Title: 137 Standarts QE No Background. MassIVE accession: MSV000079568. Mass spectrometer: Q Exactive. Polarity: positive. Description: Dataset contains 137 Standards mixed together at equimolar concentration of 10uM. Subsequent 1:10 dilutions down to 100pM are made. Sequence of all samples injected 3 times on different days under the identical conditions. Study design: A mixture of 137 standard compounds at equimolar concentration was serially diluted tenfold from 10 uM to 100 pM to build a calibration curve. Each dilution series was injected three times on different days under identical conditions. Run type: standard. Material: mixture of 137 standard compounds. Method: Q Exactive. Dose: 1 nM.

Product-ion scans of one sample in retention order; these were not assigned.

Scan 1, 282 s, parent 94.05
(75.032, 1244),(78.053, 1193),(80.035, 10000),(82.014, 5869),(92.000, 1372)

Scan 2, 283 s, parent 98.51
(77.999, 1833),(81.071, 1227),(87.005, 10000),(90.948, 881),(96.010, 722)

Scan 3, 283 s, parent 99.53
(76.999, 995),(79.000, 420),(79.018, 439),(79.055, 2620),(81.071, 9663),(82.074, 320),(83.086, 2303),(86.004, 2347),(88.005, 10000),(90.949, 350),(95.009, 363),(97.010, 3435)

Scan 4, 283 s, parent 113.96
(79.055, 1102),(86.061, 390),(90.948, 10000),(91.002, 1124),(91.058, 1179),(96.081, 942),(108.959, 410)

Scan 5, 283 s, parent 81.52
(79.019, 10000),(79.055, 7122)

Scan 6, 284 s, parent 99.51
(76.999, 602),(79.000, 366),(79.018, 2056),(79.055, 1920),(81.071, 9614),(82.074, 439),(83.086, 2115),(86.004, 2186),(87.005, 509),(88.005, 10000),(90.948, 257),(97.010, 3391)

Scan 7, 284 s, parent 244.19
(81.071, 454),(83.086, 335),(95.086, 367),(97.065, 317),(107.086, 347),(121.102, 253),(163.148, 2164),(163.160, 284),(173.133, 262),(180.174, 3450),(181.159, 459),(198.185, 925),(208.170, 848),(226.180, 10000)

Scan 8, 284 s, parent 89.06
(77.999, 2401),(86.007, 294),(87.005, 10000),(89.061, 294)

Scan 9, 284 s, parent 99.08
(78.000, 919),(79.019, 223),(79.055, 2064),(80.946, 262),(81.071, 10000),(87.005, 5288),(88.005, 5034),(90.948, 637),(97.010, 1604),(99.081, 3032)

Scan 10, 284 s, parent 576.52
(80.055, 2632),(87.045, 2120),(89.060, 10000),(90.064, 266),(102.068, 2491),(124.081, 821),(131.071, 245),(133.086, 4636),(177.112, 1117)

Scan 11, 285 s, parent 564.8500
(80.055, 2922),(87.045, 3000),(89.060, 10000),(102.068, 2223),(124.081, 1997),(133.086, 4761),(146.094, 590),(177.113, 741),(227.736, 392),(229.078, 348),(276.706, 344),(437.753, 464),(461.214, 415)

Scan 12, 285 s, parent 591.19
(80.055, 3281),(87.045, 2388),(89.060, 10000),(90.064, 278),(102.068, 2505),(113.060, 205),(115.076, 220),(117.092, 258),(124.081, 974),(133.086, 4478),(146.094, 313),(177.113, 965)

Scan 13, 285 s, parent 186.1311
(75.027, 2944),(77.006, 833),(79.022, 2546),(83.086, 278),(93.037, 2529),(95.016, 1076),(107.052, 1020),(127.094, 1199),(145.104, 2883),(163.115, 10000),(181.125, 609)

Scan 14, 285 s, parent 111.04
(79.019, 838),(83.050, 1216),(83.086, 541),(88.005, 10000),(91.055, 2487),(93.071, 5319),(94.861, 533),(97.010, 4529),(108.083, 501)

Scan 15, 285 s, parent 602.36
(80.055, 901),(87.045, 1893),(89.060, 10000),(102.068, 2522),(105.120, 388),(124.081, 1548),(131.070, 456),(133.086, 4485),(146.094, 444),(177.112, 910),(211.061, 419),(239.296, 410)

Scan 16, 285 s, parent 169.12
(81.071, 956),(91.055, 316),(93.070, 1071),(95.086, 1490),(105.071, 254),(107.086, 10000),(109.065, 460),(109.102, 1980),(111.081, 254),(123.117, 2094),(133.101, 972),(151.112, 3992),(169.122, 1191)

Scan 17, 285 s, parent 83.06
(77.953, 814),(80.035, 890),(83.061, 10000)

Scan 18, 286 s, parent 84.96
(84.960, 10000),(85.029, 2014),(85.052, 214),(85.065, 1481)

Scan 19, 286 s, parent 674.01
(80.055, 3105),(87.045, 2498),(89.060, 10000),(102.068, 2825),(124.081, 857),(133.086, 5713),(152.867, 576),(177.113, 707),(240.786, 640),(267.702, 562),(506.527, 654)

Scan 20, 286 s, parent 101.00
(83.050, 10000),(83.087, 244),(89.003, 1206),(98.008, 343)

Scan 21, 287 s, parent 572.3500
(80.055, 2522),(85.893, 483),(87.045, 1122),(89.060, 10000),(92.027, 454),(102.068, 1190),(124.081, 616),(133.086, 5596),(137.063, 782),(177.112, 920),(478.278, 591)

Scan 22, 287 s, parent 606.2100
(80.055, 2673),(87.045, 2644),(89.060, 10000),(102.068, 2188),(111.074, 210),(113.060, 230),(117.091, 279),(124.081, 1230),(133.086, 4106),(146.094, 363),(177.112, 1204),(521.498, 236)

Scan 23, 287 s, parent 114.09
(79.055, 445),(81.996, 77),(86.061, 117),(90.948, 3755),(91.002, 347),(91.058, 321),(96.081, 450),(97.065, 150),(108.959, 304),(114.092, 10000)

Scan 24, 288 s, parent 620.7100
(80.055, 3171),(87.045, 3047),(89.060, 10000),(99.093, 224),(102.068, 2546),(105.025, 241),(123.160, 235),(124.081, 1848),(133.086, 4827),(177.113, 976),(490.884, 271),(526.233, 265),(570.626, 295)

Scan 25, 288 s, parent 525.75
(80.055, 1770),(87.045, 2117),(87.952, 286),(89.060, 10000),(102.068, 2551),(124.081, 1421),(133.086, 3992),(177.113, 539),(240.117, 313),(395.651, 385)

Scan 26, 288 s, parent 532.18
(79.999, 311),(80.055, 2239),(87.045, 2245),(89.060, 10000),(101.892, 312),(102.068, 1740),(124.081, 715),(133.086, 4280),(146.095, 313),(177.112, 1209)

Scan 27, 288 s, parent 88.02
(76.999, 3737),(77.002, 2550),(86.004, 9025),(86.007, 10000),(88.022, 4931)

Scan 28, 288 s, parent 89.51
(75.497, 729),(77.999, 2578),(87.005, 10000),(87.506, 350)

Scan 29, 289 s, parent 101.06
(82.012, 228),(83.050, 10000),(83.086, 376),(84.090, 301),(89.003, 496),(98.008, 303),(101.060, 5195)

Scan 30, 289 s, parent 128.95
(83.050, 1748),(83.086, 10000),(84.045, 479),(87.081, 508),(88.969, 820),(93.071, 1483),(97.065, 471),(101.060, 1718),(111.045, 414),(111.081, 6719),(111.117, 609),(118.968, 417),(128.951, 8032)

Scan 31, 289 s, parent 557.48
(79.037, 304),(80.055, 3264),(87.045, 2529),(89.060, 10000),(102.068, 3660),(111.073, 433),(124.081, 550),(133.086, 4656),(177.112, 642),(358.103, 419)

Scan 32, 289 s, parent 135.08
(79.055, 3799),(89.060, 931),(91.055, 616),(93.071, 3049),(95.050, 2455),(107.050, 5933),(107.086, 10000),(112.146, 444),(135.081, 6719)

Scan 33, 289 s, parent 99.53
(76.999, 1166),(79.018, 563),(79.055, 2294),(81.034, 318),(81.071, 9229),(82.074, 303),(83.086, 3230),(86.004, 2186),(88.005, 10000),(95.010, 425),(97.010, 2729)

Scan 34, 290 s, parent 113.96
(79.055, 808),(86.061, 298),(90.948, 10000),(91.002, 1071),(91.058, 1061),(96.081, 789),(108.959, 761)

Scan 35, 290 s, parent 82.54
(80.035, 10000),(80.059, 804),(80.662, 750)

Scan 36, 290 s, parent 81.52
(79.019, 9613),(79.055, 10000)

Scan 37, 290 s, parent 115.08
(79.055, 567),(87.045, 274),(90.948, 544),(92.000, 422),(97.065, 10000)

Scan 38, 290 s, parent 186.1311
(75.027, 2644),(77.006, 327),(79.022, 2307),(89.043, 250),(93.037, 2527),(95.017, 1492),(96.112, 263),(107.053, 1139),(121.069, 326),(127.094, 1411),(145.104, 2947),(163.115, 10000)

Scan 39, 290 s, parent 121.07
(79.055, 714),(79.950, 453),(81.967, 311),(91.055, 2878),(93.070, 10000),(95.050, 723),(105.070, 413),(115.971, 635)

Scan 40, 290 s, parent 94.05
(80.035, 9119),(80.946, 1759),(82.014, 10000),(91.002, 2058),(92.000, 2118)

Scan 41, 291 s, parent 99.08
(78.000, 1086),(79.055, 1804),(80.945, 371),(81.071, 10000),(87.005, 4639),(88.005, 4363),(90.948, 717),(96.010, 320),(97.010, 1891),(99.081, 2810)

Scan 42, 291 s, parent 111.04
(78.999, 709),(79.019, 2240),(81.071, 356),(83.050, 718),(83.086, 434),(87.004, 547),(88.005, 10000),(91.055, 1486),(93.071, 2664),(97.010, 3054)

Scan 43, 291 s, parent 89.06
(77.999, 2822),(86.008, 203),(87.005, 10000),(89.060, 237)

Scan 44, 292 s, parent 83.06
(80.035, 1221),(83.061, 10000)

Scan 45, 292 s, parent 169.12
(81.070, 1681),(93.070, 995),(95.050, 283),(95.086, 1897),(99.044, 242),(107.086, 10000),(109.065, 342),(109.102, 1904),(123.117, 2487),(133.102, 870),(151.112, 3850),(155.997, 238),(169.123, 1554)

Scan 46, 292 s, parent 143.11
(81.070, 875),(83.050, 1200),(83.086, 6562),(85.066, 3484),(97.065, 1377),(97.102, 10000),(101.072, 3301),(101.950, 7573),(107.086, 1481),(114.965, 1301),(119.961, 3943),(120.024, 873),(125.097, 4414),(143.107, 5151)

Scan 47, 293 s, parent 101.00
(83.050, 10000),(89.003, 1909),(90.001, 220),(98.008, 377)

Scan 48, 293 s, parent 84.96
(82.477, 187),(84.960, 10000)

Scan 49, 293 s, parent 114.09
(79.055, 378),(81.997, 116),(90.948, 4673),(91.002, 180),(91.058, 377),(96.081, 481),(108.959, 352),(114.092, 10000)

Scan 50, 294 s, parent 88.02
(85.007, 1266),(86.007, 10000),(88.022, 4511)

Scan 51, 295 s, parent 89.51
(75.497, 679),(77.999, 2566),(87.005, 10000),(87.507, 261)

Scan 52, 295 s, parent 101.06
(83.050, 10000),(83.086, 274),(84.090, 200),(89.003, 1411),(90.001, 317),(101.060, 4224)

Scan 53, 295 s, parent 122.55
(79.019, 10000),(79.055, 4790),(80.946, 1135),(81.071, 2815),(81.946, 331),(88.024, 3936),(90.948, 1235),(95.050, 1192),(95.086, 500),(98.956, 336),(105.034, 546),(113.964, 576),(116.967, 2018),(117.967, 477)

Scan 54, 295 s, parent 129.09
(83.050, 928),(83.086, 10000),(87.045, 463),(87.081, 498),(93.071, 726),(98.124, 383),(101.060, 971),(111.081, 6558),(111.117, 373),(123.959, 414),(129.091, 3542)

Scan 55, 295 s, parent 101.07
(83.050, 10000),(83.086, 346),(84.090, 323),(89.002, 432),(90.001, 438),(98.008, 233),(101.071, 884)

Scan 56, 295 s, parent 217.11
(80.042, 355),(84.960, 382),(89.061, 802),(101.060, 555),(104.055, 360),(111.045, 5762),(129.070, 656),(155.070, 7207),(173.081, 10000),(217.106, 6748)

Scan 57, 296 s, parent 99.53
(76.999, 648),(79.019, 432),(79.055, 1687),(81.071, 9712),(83.086, 2091),(86.004, 2842),(87.005, 540),(88.005, 10000),(95.009, 559),(97.010, 3965)

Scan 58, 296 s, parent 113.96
(79.055, 1027),(81.997, 227),(86.061, 406),(90.948, 10000),(91.002, 750),(91.058, 910),(96.081, 1047),(97.066, 210)

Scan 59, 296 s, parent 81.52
(79.019, 10000),(79.055, 7504)

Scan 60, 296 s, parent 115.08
(79.055, 760),(83.895, 424),(90.948, 375),(92.000, 396),(97.065, 10000),(97.102, 350)

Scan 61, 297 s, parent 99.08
(77.999, 1318),(79.055, 2369),(80.946, 234),(81.034, 269),(81.071, 10000),(87.005, 4624),(88.005, 5684),(90.948, 622),(97.010, 1602),(99.081, 2981)

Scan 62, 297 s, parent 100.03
(76.999, 2604),(79.000, 307),(80.058, 491),(82.074, 1323),(83.086, 10000),(86.004, 6025),(88.005, 4755),(89.003, 3208),(95.009, 591),(97.010, 2043),(98.008, 428)

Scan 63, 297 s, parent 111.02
(78.999, 322),(79.018, 1902),(83.050, 1111),(83.086, 284),(87.005, 1285),(88.005, 10000),(91.055, 1155),(93.070, 1927),(97.010, 3501),(102.107, 242)

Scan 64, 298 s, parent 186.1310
(75.027, 2562),(79.022, 2257),(84.960, 564),(93.037, 3048),(95.017, 799),(104.052, 578),(107.053, 1154),(127.094, 1095),(130.123, 804),(145.105, 3913),(163.115, 10000)

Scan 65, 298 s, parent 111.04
(79.018, 740),(83.050, 1351),(83.086, 1136),(87.004, 545),(88.005, 10000),(91.055, 1202),(93.070, 3096),(93.873, 297),(97.010, 2693)

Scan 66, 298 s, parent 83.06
(80.035, 3699),(83.061, 10000)

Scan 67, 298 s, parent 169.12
(81.071, 1263),(91.055, 261),(93.070, 1068),(95.050, 210),(95.086, 1656),(107.086, 10000),(109.065, 804),(109.102, 1650),(123.117, 2417),(133.102, 955),(151.112, 3914),(169.122, 1395)

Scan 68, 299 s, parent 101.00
(82.012, 267),(83.050, 10000),(84.090, 282),(87.002, 212),(89.003, 1339),(101.004, 222)

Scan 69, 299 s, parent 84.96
(80.483, 112),(82.477, 146),(84.960, 10000)

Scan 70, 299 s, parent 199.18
(81.070, 414),(83.086, 1863),(95.086, 495),(97.101, 809),(100.076, 6152),(105.034, 495),(111.117, 5405),(125.096, 456),(138.157, 428),(139.112, 502),(163.148, 554),(199.181, 10000)

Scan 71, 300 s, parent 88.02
(77.002, 2425),(85.008, 2529),(86.007, 10000),(88.022, 7357)

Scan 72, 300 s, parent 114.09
(79.055, 523),(86.061, 171),(90.948, 4626),(91.002, 349),(91.058, 150),(96.081, 478),(97.065, 110),(108.959, 283),(114.092, 10000)

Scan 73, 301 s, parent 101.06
(83.050, 10000),(83.086, 327),(84.090, 362),(89.003, 1105),(90.002, 245),(98.008, 231),(101.060, 4482)

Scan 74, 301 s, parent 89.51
(75.497, 547),(77.999, 2681),(87.005, 10000),(87.506, 346)

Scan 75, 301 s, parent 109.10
(76.998, 425),(77.002, 419),(79.055, 928),(81.034, 2566),(81.070, 4556),(86.008, 3975),(109.101, 10000)

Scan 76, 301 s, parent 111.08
(79.019, 524),(83.050, 1293),(87.005, 632),(88.005, 10000),(91.055, 1736),(93.070, 2764),(97.010, 3752),(111.081, 6562)

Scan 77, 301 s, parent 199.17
(81.071, 1830),(83.086, 5128),(84.960, 757),(95.086, 1611),(97.102, 3892),(100.076, 10000),(105.034, 948),(107.086, 3227),(111.081, 1283),(111.117, 9918),(121.102, 1298),(125.097, 1065),(163.149, 5201),(181.159, 3375)

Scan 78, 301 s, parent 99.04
(77.999, 2163),(79.055, 2008),(80.946, 215),(81.034, 224),(81.071, 10000),(87.005, 7729),(88.005, 3132),(90.948, 906),(96.010, 636),(97.010, 918)

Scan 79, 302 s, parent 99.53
(76.999, 672),(79.000, 383),(79.055, 1924),(81.071, 10000),(83.086, 4243),(86.004, 2656),(88.005, 9336),(95.009, 566),(97.010, 3167)

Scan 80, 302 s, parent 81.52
(79.019, 10000),(79.055, 7101)

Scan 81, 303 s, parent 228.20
(81.071, 3154),(83.086, 4588),(95.086, 10000),(97.065, 1258),(97.102, 3549),(109.102, 7720),(111.081, 1232),(119.086, 1480),(133.101, 2277),(147.117, 1282),(149.133, 1218),(151.148, 1272),(175.148, 7317),(193.159, 2552)

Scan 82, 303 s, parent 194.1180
(122.074, 188),(128.058, 198),(135.044, 2969),(137.964, 161),(141.928, 178),(141.970, 919),(170.973, 1594),(194.118, 10000)

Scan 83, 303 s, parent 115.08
(79.055, 686),(90.948, 388),(91.949, 536),(97.065, 10000),(97.102, 373)

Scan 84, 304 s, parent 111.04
(79.019, 1447),(81.071, 411),(83.050, 510),(83.086, 285),(87.005, 460),(88.005, 10000),(91.055, 583),(93.070, 2474),(95.050, 284),(97.010, 2830),(106.005, 317)

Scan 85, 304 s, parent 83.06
(79.883, 547),(80.035, 4668),(83.061, 10000)

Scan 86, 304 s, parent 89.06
(77.999, 2876),(86.007, 230),(87.005, 10000)

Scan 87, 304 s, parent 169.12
(81.071, 1493),(93.071, 1259),(95.086, 1501),(99.044, 217),(107.086, 10000),(109.065, 427),(109.102, 1829),(113.925, 212),(123.117, 2389),(133.101, 1066),(151.112, 4092),(169.122, 1412)

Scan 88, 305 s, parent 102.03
(79.019, 10000),(84.053, 831),(88.024, 2605),(90.001, 248)

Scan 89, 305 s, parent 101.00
(83.050, 10000),(83.086, 396),(89.002, 2216),(98.008, 512)

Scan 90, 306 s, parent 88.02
(85.008, 1903),(86.007, 10000),(88.022, 7782)

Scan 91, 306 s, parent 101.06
(83.050, 10000),(83.086, 357),(84.090, 388),(85.929, 206),(89.003, 942),(90.001, 401),(101.060, 4565)
